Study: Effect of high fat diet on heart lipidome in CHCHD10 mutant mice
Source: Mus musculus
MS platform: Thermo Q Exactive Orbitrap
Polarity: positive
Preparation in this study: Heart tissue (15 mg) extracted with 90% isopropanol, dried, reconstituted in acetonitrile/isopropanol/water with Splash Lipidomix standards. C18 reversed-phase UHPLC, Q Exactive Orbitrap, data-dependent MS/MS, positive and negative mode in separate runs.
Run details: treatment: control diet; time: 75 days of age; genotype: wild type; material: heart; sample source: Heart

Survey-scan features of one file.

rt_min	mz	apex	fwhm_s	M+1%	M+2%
23.84	922.8615	8.2e5	6	-	-
23.84	1043.8804	4.8e5	11	-	-
23.84	635.5415	3.2e5	6	-	-
23.86	1024.8298	6.1e6	16	78	-
23.86	960.7997	2.0e6	10	65	-
23.86	748.5257	5.1e5	8	-	-
23.86	736.7532	4.9e5	7	-	-
23.86	921.8234	3.8e5	7	-	-
23.86	521.4564	3.6e5	5	-	-
23.86	850.7265	3.1e5	12	-	-
23.88	1090.8771	1.6e6	11	73	-
23.88	917.8353	1.4e6	10	-	-
23.88	890.8153	1.2e6	10	45	-
23.88	832.8105	8.1e5	6	-	-
23.88	893.6980	7.6e5	12	80	-
23.88	1012.8660	6.8e5	13	-	-
23.88	547.4715	6.1e5	6	-	-
23.88	903.8158	5.0e5	7	-	-
23.88	884.8418	4.2e5	7	-	-
23.90	930.8457	2.8e6	10	51	-
23.90	851.7081	2.3e6	8	56	18
23.90	904.8298	1.2e6	11	78	-
23.90	858.8256	1.0e6	8	69	-
23.90	893.5827	9.8e5	5	-	-
23.90	825.6922	9.5e5	12	-	-
23.90	866.7358	9.3e5	8	83	-
23.90	986.8139	7.5e5	10	92	-
23.90	573.4871	7.3e5	11	-	-
23.90	388.3417	6.6e5	28	-	-
23.90	793.5556	6.5e5	50	-	-
23.90	852.7987	4.5e5	25	55	-
23.92	940.8327	4.1e6	10	61	-
23.92	919.7142	2.9e6	8	57	-
23.92	954.8448	2.9e6	8	89	-
23.92	881.7581	1.7e6	8	54	-
23.92	916.8319	1.5e6	11	-	-
23.92	928.8283	1.4e6	7	-	-
23.92	1050.8435	1.3e6	12	76	-
23.92	576.5059	6.7e5	11	-	-
23.92	1036.8627	6.6e5	11	-	-
23.92	544.5443	6.6e5	7	-	-
23.94	877.7242	5.0e6	11	63	24
23.94	956.8609	4.7e6	11	61	-
23.94	942.8453	4.3e6	10	49	14
23.94	915.8182	9.5e5	11	-	-
23.94	676.9980	7.5e5	8	-	-
23.94	850.7679	7.2e5	10	-	-
23.94	852.7450	6.4e5	10	-	-
23.94	1059.9122	6.2e5	13	-	-
23.96	1032.8926	4.3e6	13	65	-
23.96	910.7838	2.3e6	22	56	-
23.96	979.7715	2.0e6	17	57	-
23.96	991.8479	1.3e6	12	-	-
23.96	649.5175	8.3e5	10	-	-
23.96	878.8150	7.8e5	13	-	-
23.96	864.7988	6.6e5	8	-	-
23.96	855.7426	5.9e5	14	-	-
23.98	1018.8780	2.3e6	19	102	-
24.00	1006.8779	4.5e6	19	61	-
24.00	992.8623	3.7e6	11	58	-
24.00	969.7298	1.8e6	13	62	-
24.00	1058.9074	1.1e6	17	-	-
24.00	578.6224	5.9e5	7	-	-
24.02	990.8468	2.0e6	25	-	-
24.02	944.7164	1.1e6	6	-	-
24.02	902.7273	1.0e6	10	-	-
24.02	1052.8589	9.2e5	19	-	-
24.02	815.7814	8.8e5	7	54	-
24.02	768.5525	8.1e5	29	-	-
24.02	836.6125	6.8e5	7	-	-
24.02	879.8200	6.6e5	16	-	-
24.02	661.9509	5.3e5	7	-	-
24.02	660.9517	5.2e5	8	-	-
24.04	981.8658	1.7e6	11	-	-
24.04	409.3821	1.5e6	8	33	-
24.04	1044.8901	8.0e5	16	49	-
24.04	1006.7892	5.9e5	13	-	-
24.06	372.3185	1.1e6	64	-	-
24.06	736.0610	4.1e5	5	-	-
24.08	1008.8923	6.0e6	12	66	-
24.08	994.8771	4.5e6	12	60	-
24.08	1034.9083	4.1e6	12	69	-
24.08	945.7282	2.2e6	8	56	-
24.08	971.7440	1.7e6	13	46	-
24.08	708.6638	1.0e6	13	47	-
24.08	932.7596	8.4e5	7	-	-
24.08	878.7583	7.9e5	8	-	-
24.08	933.7902	7.0e5	5	-	-
24.08	883.7326	5.9e5	7	-	-
24.08	651.5334	4.0e5	5	-	-
24.10	1026.8452	5.4e6	18	79	-
24.10	962.8151	4.0e6	13	66	-
24.10	966.8468	2.9e6	13	75	-
24.10	1020.8926	2.4e6	12	79	-
24.10	925.8990	1.1e6	6	-	-
24.10	1005.7850	8.2e5	19	-	-
24.10	1053.8659	8.2e5	11	-	-
24.12	936.7995	4.1e6	18	58	-
24.12	904.7754	2.1e6	6	-	-
24.12	930.7923	1.5e6	5	-	-
